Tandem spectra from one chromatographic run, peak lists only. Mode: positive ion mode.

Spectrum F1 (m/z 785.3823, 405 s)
123.0434 (81), 223.0993 (35), 237.1108 (28), 251.1290 (27), 361.1086 (53), 379.1231 (32), 421.1339 (137), 422.1412 (27), 441.2126 (26), 785.3801 (999)

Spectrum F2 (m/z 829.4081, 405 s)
123.0439 (62), 137.0581 (35), 181.0870 (27), 193.0874 (25), 197.0818 (25), 211.0943 (42), 291.2393 (26), 385.1801 (26), 827.4257 (34), 829.4058 (999)

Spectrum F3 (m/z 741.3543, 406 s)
123.0432 (118), 133.0865 (77), 137.0579 (69), 165.0546 (68), 177.1152 (66), 195.1027 (68), 237.1098 (70), 421.2293 (65), 739.4961 (77), 741.3548 (999)

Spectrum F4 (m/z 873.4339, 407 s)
89.0618 (29), 137.0590 (33), 171.0362 (32), 179.0670 (32), 181.0853 (31), 195.1014 (44), 197.0812 (42), 253.1104 (30), 377.1620 (29), 873.4340 (999)

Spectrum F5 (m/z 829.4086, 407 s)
123.0453 (61), 133.0889 (39), 137.0592 (65), 197.0810 (40), 237.1092 (57), 253.1053 (37), 291.2332 (41), 415.2002 (33), 473.2325 (33), 829.4078 (999)

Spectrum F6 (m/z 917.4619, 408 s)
133.0894 (41), 181.0839 (51), 195.1006 (34), 209.0833 (40), 247.2097 (61), 255.1213 (63), 267.1212 (46), 411.2198 (73), 443.2275 (45), 917.4590 (999)

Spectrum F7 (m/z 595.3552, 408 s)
89.0603 (90), 121.0660 (105), 123.0429 (128), 133.0878 (144), 209.0809 (75), 247.2096 (67), 566.3385 (107), 593.3751 (129), 593.6833 (80), 595.3538 (999)

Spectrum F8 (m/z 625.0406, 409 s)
331.9582 (22), 393.9754 (30), 455.9922 (26), 475.9971 (25), 477.9977 (39), 540.0124 (118), 558.0214 (37), 622.0346 (999), 623.0371 (198), 625.0390 (128)

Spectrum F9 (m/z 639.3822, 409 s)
121.0670 (71), 123.0432 (57), 133.0869 (110), 247.2078 (67), 291.2350 (73), 363.1834 (49), 595.3715 (52), 610.0334 (62), 637.3925 (92), 639.3822 (999)

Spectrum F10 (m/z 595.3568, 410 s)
89.0614 (60), 121.0643 (47), 123.0431 (55), 133.0872 (95), 177.1126 (59), 407.2077 (74), 495.2567 (35), 593.3465 (114), 593.6820 (47), 595.3544 (999)

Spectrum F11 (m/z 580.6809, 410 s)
121.0668 (57), 133.0872 (131), 177.1126 (70), 247.2075 (90), 291.2374 (58), 407.2087 (56), 451.2353 (94), 578.6711 (121), 579.0052 (72), 580.6777 (999)

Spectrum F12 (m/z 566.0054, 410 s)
89.0598 (86), 121.0656 (131), 133.0874 (159), 165.0932 (70), 247.2073 (77), 407.2063 (83), 451.2375 (69), 563.9941 (178), 564.3320 (140), 566.0023 (999)

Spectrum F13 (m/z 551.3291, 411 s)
89.0612 (86), 121.0680 (121), 133.0868 (237), 177.1158 (102), 247.2071 (101), 407.2048 (81), 451.2321 (111), 549.3205 (288), 549.6592 (134), 551.3249 (999)

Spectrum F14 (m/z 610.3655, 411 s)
121.0644 (81), 123.0437 (66), 133.0882 (145), 144.0782 (65), 177.1133 (87), 237.1126 (63), 291.2346 (51), 608.0232 (67), 608.3544 (92), 610.3630 (999)

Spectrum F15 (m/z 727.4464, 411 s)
89.0611 (42), 121.0651 (21), 133.0878 (59), 144.0787 (17), 166.0939 (14), 177.1140 (21), 247.2092 (31), 291.2361 (26), 683.4096 (19), 727.4435 (999)

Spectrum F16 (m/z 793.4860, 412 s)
89.0604 (35), 133.0876 (63), 166.0926 (20), 177.1157 (18), 247.2078 (30), 291.2340 (25), 451.2406 (16), 727.9417 (17), 749.4545 (16), 793.4819 (999)

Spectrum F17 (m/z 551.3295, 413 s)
89.0608 (66), 121.0667 (52), 184.0747 (53), 247.2099 (50), 407.2088 (53), 451.2355 (61), 523.2783 (42), 549.3299 (116), 549.6488 (59), 551.3313 (999)

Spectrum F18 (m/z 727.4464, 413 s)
89.0611 (30), 121.0664 (24), 133.0873 (43), 165.0924 (12), 177.1151 (23), 247.2098 (28), 291.2365 (22), 451.2367 (10), 724.9283 (10), 727.4453 (999)

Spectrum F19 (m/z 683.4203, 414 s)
89.0614 (23), 121.0664 (18), 133.0877 (41), 165.0920 (14), 177.1145 (16), 247.2088 (28), 291.2350 (14), 640.3614 (9), 680.4103 (13), 683.4177 (999)

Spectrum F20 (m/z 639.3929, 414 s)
89.0617 (21), 121.0664 (24), 133.0879 (40), 165.0930 (12), 177.1155 (18), 247.2053 (28), 291.2362 (15), 636.3796 (16), 637.3892 (12), 639.3906 (999)

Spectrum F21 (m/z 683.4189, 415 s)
89.0615 (14), 121.0657 (19), 123.0419 (9), 133.0880 (33), 137.0597 (11), 177.1155 (11), 247.2095 (26), 291.2359 (11), 680.4051 (18), 683.4175 (999)

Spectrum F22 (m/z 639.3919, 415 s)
89.0614 (19), 121.0658 (17), 133.0886 (34), 144.0779 (11), 165.0906 (11), 177.1142 (11), 247.2079 (28), 451.2309 (14), 636.3812 (12), 639.3899 (999)

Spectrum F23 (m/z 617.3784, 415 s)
89.0616 (24), 121.0659 (24), 133.0879 (38), 291.2364 (20), 393.9762 (35), 455.9933 (31), 477.9953 (47), 540.0087 (81), 558.0210 (33), 617.3762 (999)

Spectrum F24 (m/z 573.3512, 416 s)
89.0603 (31), 121.0661 (37), 133.0880 (39), 181.0872 (23), 237.1129 (29), 247.2062 (23), 291.2360 (29), 551.3318 (25), 570.3418 (45), 573.3494 (999)

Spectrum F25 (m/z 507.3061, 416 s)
102.0682 (339), 121.0677 (428), 123.0427 (383), 133.0976 (295), 147.0788 (313), 184.0753 (999), 209.0799 (417), 295.1574 (368), 504.8004 (391), 505.2947 (819)

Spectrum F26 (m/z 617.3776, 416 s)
89.0613 (43), 133.0877 (40), 247.2095 (40), 393.9736 (70), 413.9803 (39), 455.9956 (67), 477.9937 (55), 540.0130 (166), 558.0213 (67), 617.3752 (999)

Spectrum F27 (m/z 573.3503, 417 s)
89.0609 (37), 121.0654 (70), 123.0431 (51), 124.0832 (25), 133.0878 (57), 139.0739 (29), 165.0938 (43), 181.0872 (30), 570.3335 (27), 573.3491 (999)

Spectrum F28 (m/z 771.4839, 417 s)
102.0689 (11), 123.0434 (16), 133.0877 (13), 137.0610 (12), 177.1167 (11), 209.0775 (11), 247.2102 (12), 311.1446 (11), 421.1321 (17), 771.4906 (999)

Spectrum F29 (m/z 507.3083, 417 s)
104.1087 (360), 121.0660 (346), 123.0420 (494), 133.0854 (366), 184.0765 (999), 193.0856 (424), 209.0818 (358), 219.1033 (346), 505.2938 (430), 505.3695 (384)

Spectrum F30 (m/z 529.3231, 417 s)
121.0679 (97), 123.0440 (96), 133.0863 (55), 137.0585 (77), 163.1146 (44), 165.0942 (51), 281.1328 (58), 311.1456 (47), 527.3173 (77), 529.3226 (999)

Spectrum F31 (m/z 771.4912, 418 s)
123.0429 (13), 133.0858 (6), 137.0565 (6), 197.0822 (11), 209.0796 (7), 247.2090 (8), 255.1204 (6), 291.2327 (6), 421.1285 (8), 771.4917 (999)

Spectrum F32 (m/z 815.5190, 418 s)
123.0443 (10), 133.0883 (8), 179.1079 (6), 195.1029 (8), 197.0819 (14), 251.1292 (7), 285.1382 (6), 397.1822 (6), 813.4230 (6), 815.5214 (999)

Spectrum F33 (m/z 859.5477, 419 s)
137.0598 (16), 165.0553 (9), 193.0851 (11), 195.0999 (14), 197.0785 (12), 223.0956 (14), 237.1092 (8), 253.1057 (8), 255.1242 (9), 859.5488 (999)

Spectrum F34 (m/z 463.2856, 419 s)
95.0868 (685), 107.0868 (637), 121.0638 (874), 123.0439 (893), 127.0391 (608), 161.0970 (580), 165.0937 (719), 199.0991 (768), 255.1214 (768), 461.2917 (999)

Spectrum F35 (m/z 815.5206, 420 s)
123.0418 (19), 179.0709 (8), 181.0852 (13), 197.0803 (7), 209.0834 (9), 237.1123 (6), 255.1266 (6), 329.1592 (5), 813.3818 (5), 815.5206 (999)

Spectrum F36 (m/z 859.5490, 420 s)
123.0422 (26), 137.0575 (29), 181.0859 (15), 197.0806 (18), 209.0786 (14), 223.0973 (19), 237.1120 (17), 385.1792 (15), 857.4443 (15), 859.5483 (999)

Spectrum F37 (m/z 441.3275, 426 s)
95.0864 (654), 107.0871 (622), 121.1036 (537), 123.0441 (861), 145.1040 (584), 175.1523 (584), 179.1052 (537), 247.2088 (999), 251.1247 (541), 441.3313 (638)

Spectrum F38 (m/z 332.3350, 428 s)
91.0557 (999), 92.0590 (76), 107.0870 (38), 109.0694 (37), 135.0838 (97), 240.2713 (809), 241.2731 (142), 332.3353 (876)

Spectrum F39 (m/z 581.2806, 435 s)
209.0802 (107), 281.1420 (86), 286.0508 (560), 287.0574 (749), 288.0583 (131), 321.2428 (85), 563.2719 (598), 564.2729 (301), 565.2872 (230), 581.2842 (999)

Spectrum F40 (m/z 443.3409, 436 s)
93.0717 (57), 121.1029 (53), 123.0423 (62), 133.1045 (59), 135.1180 (101), 147.1200 (56), 161.1348 (60), 163.1493 (54), 237.1129 (62), 443.3388 (999)

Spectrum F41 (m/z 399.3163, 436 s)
95.0868 (55), 145.1042 (59), 147.1185 (46), 159.1158 (53), 197.0773 (43), 219.1760 (56), 253.2008 (54), 271.2121 (73), 310.3141 (138), 399.3111 (999)

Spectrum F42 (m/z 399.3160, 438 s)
95.0856 (42), 107.0871 (42), 123.0407 (50), 133.1035 (46), 159.1164 (41), 219.1742 (52), 253.1966 (144), 310.3131 (114), 311.3204 (42), 399.3138 (999)

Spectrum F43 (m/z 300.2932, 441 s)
62.0632 (112), 71.0878 (102), 81.0707 (91), 85.1031 (134), 95.0860 (275), 109.1019 (249), 123.1184 (96), 282.2817 (999), 283.2663 (909), 284.2708 (136)

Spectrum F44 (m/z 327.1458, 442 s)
107.0910 (389), 109.1038 (370), 121.1032 (767), 123.0804 (550), 183.0634 (999), 186.2252 (760), 187.2221 (621), 197.0818 (839), 267.1277 (408), 325.1664 (872)

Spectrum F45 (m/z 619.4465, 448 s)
331.9585 (118), 393.9713 (140), 413.9816 (189), 415.9781 (116), 455.9918 (130), 475.9990 (252), 477.9939 (355), 540.0110 (973), 558.0201 (312), 619.4460 (999)

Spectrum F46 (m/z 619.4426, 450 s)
331.9577 (116), 393.9736 (182), 413.9837 (108), 415.9770 (126), 455.9928 (201), 475.9978 (208), 477.9939 (392), 540.0136 (999), 558.0234 (339), 619.4467 (390)

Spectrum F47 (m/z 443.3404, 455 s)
107.0888 (65), 119.0852 (73), 123.0430 (114), 133.1006 (69), 135.1196 (67), 137.0605 (113), 181.0840 (70), 183.0648 (75), 237.1117 (71), 443.3395 (999)

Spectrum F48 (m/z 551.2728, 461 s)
123.0436 (56), 137.0581 (47), 197.0793 (34), 223.0992 (38), 478.2434 (228), 479.2422 (65), 533.2713 (43), 549.2545 (80), 549.3481 (64), 551.2717 (999)

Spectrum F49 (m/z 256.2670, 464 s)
102.0948 (104), 116.1099 (106), 123.0837 (129), 135.1186 (51), 147.1175 (51), 158.1569 (68), 179.1093 (72), 256.2669 (999)

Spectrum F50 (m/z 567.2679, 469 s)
123.0429 (68), 181.0857 (63), 209.0795 (93), 495.2895 (121), 523.2738 (283), 539.2704 (266), 540.2725 (87), 549.2654 (78), 565.4019 (67), 567.2667 (999)

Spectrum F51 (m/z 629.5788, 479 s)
121.1029 (58), 135.1183 (99), 149.1348 (91), 163.1490 (68), 247.2450 (538), 248.2497 (91), 265.2555 (626), 266.2578 (149), 297.2827 (999), 298.2870 (196)

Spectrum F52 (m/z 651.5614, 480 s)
123.0429 (114), 137.0597 (51), 181.0852 (80), 209.0824 (60), 237.1090 (59), 255.1225 (59), 337.2751 (999), 338.2788 (244), 394.3841 (62), 649.4887 (68)

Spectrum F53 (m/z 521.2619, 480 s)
123.0432 (21), 337.2768 (17), 449.2744 (22), 462.2462 (32), 493.2653 (26), 506.2443 (22), 507.2379 (19), 519.2667 (64), 519.3762 (20), 521.2600 (999)

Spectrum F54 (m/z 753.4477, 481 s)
123.0430 (42), 137.0583 (31), 193.0853 (31), 197.0818 (36), 209.0813 (41), 751.3699 (39), 751.4081 (33), 751.4998 (31), 751.5587 (33), 753.4469 (999)

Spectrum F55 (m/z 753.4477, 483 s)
123.0443 (246), 123.0818 (101), 137.0591 (118), 177.0922 (84), 197.0802 (89), 209.0814 (91), 237.1101 (94), 253.1080 (83), 295.1182 (82), 753.4490 (999)

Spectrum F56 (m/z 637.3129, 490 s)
123.0436 (167), 197.0799 (152), 209.0784 (157), 337.0289 (411), 393.0929 (290), 525.1853 (511), 581.2499 (999), 582.2504 (370), 635.4443 (167), 637.3125 (403)

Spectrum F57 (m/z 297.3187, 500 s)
83.0869 (150), 97.1022 (211), 109.1011 (116), 137.0992 (95), 179.0708 (130), 228.2343 (383), 237.1136 (121), 242.2507 (999), 243.2560 (99), 295.1162 (108)

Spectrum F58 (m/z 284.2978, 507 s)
71.0876 (50), 83.0868 (61), 88.0756 (58), 93.0685 (84), 95.0861 (112), 107.0863 (91), 121.1015 (102), 123.0815 (53), 135.1195 (90), 284.2961 (999)

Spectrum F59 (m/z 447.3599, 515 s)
123.0815 (72), 145.1047 (56), 147.1193 (56), 159.1189 (59), 165.0560 (53), 181.0865 (78), 282.2833 (90), 445.3296 (62), 445.3694 (80), 447.3580 (999)

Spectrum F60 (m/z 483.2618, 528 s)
123.0439 (233), 195.1007 (222), 209.0804 (306), 235.1339 (230), 237.1128 (285), 251.1275 (174), 480.3643 (268), 481.2541 (186), 481.3700 (999), 483.2614 (163)

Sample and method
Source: Ceratotherium simum simum
Mass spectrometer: maXis
Preparation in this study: Fecal samples extracted with methanol; C18 reversed-phase UHPLC on Bruker maXis QTOF, positive mode LC-MS/MS.
This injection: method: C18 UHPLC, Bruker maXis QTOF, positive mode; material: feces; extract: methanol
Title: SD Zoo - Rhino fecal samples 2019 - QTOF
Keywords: rhino, transition, fecal metabolome
